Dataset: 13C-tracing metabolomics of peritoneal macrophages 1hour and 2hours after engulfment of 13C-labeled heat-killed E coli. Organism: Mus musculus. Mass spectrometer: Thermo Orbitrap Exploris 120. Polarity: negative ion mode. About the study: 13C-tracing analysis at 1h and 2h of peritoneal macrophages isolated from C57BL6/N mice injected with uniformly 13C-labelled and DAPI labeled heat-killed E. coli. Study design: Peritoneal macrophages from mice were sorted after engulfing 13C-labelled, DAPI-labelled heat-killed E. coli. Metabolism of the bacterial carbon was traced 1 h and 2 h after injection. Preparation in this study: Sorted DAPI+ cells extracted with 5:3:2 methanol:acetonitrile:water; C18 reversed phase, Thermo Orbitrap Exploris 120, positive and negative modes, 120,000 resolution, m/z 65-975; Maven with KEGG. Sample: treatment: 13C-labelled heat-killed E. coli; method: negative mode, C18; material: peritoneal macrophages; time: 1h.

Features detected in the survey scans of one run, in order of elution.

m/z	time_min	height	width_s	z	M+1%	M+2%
737.517	2.62	9.2e4	1	-	-	-
408.269	2.63	1.6e5	6	-	-	-
688.581	2.63	1.6e5	2	-	-	-
147.959	2.63	8.7e4	2	-	-	-
157.123	2.63	9.9e4	2	-	-	-
97.328	2.64	2.6e5	1	-	-	-
389.287	2.64	2.0e5	4	-	-	-
389.336	2.64	1.2e5	4	-	-	-
135.902	2.64	1.1e5	4	-	-	-
331.284	2.64	1.1e5	6	-	-	-
323.190	2.64	2.6e5	2	-	-	-
784.514	2.64	1.2e5	3	-	-	-
748.568	2.64	1.1e5	3	-	-	-
782.498	2.64	1.0e5	2	-	-	-
545.238	2.65	2.8e5	9	-	-	-
635.474	2.65	2.0e5	2	-	-	-
202.970	2.65	1.7e5	6	-	-	-
758.497	2.65	1.3e5	2	-	-	-
207.106	2.65	9.5e4	3	-	-	-
820.545	2.65	1.4e5	2	-	-	-
699.497	2.65	1.3e5	11	-	-	-
156.866	2.65	1.2e5	13	-	-	-
443.269	2.65	1.1e5	4	-	-	-
612.331	2.65	1.1e5	4	-	-	-
413.231	2.65	1.0e5	2	-	-	-
872.694	2.65	8.8e4	1	-	-	-
516.284	2.65	3.1e5	2	-	-	-
365.284	2.65	2.8e5	15	-	-	-
97.328	2.65	2.7e5	2	-	-	-
556.318	2.65	2.0e5	3	-	-	-
278.050	2.65	1.9e5	9	-	-	-
700.529	2.65	1.7e5	6	-	-	-
762.528	2.65	1.7e5	2	-	-	-
765.526	2.65	1.3e5	1	-	-	-
217.854	2.65	1.3e5	2	-	-	-
129.056	2.65	1.3e5	3	-	-	-
255.088	2.65	1.2e5	5	-	-	-
586.532	2.65	8.2e4	3	-	-	-
913.577	2.65	7.5e4	1	-	-	-
842.548	2.65	7.4e4	2	-	-	-
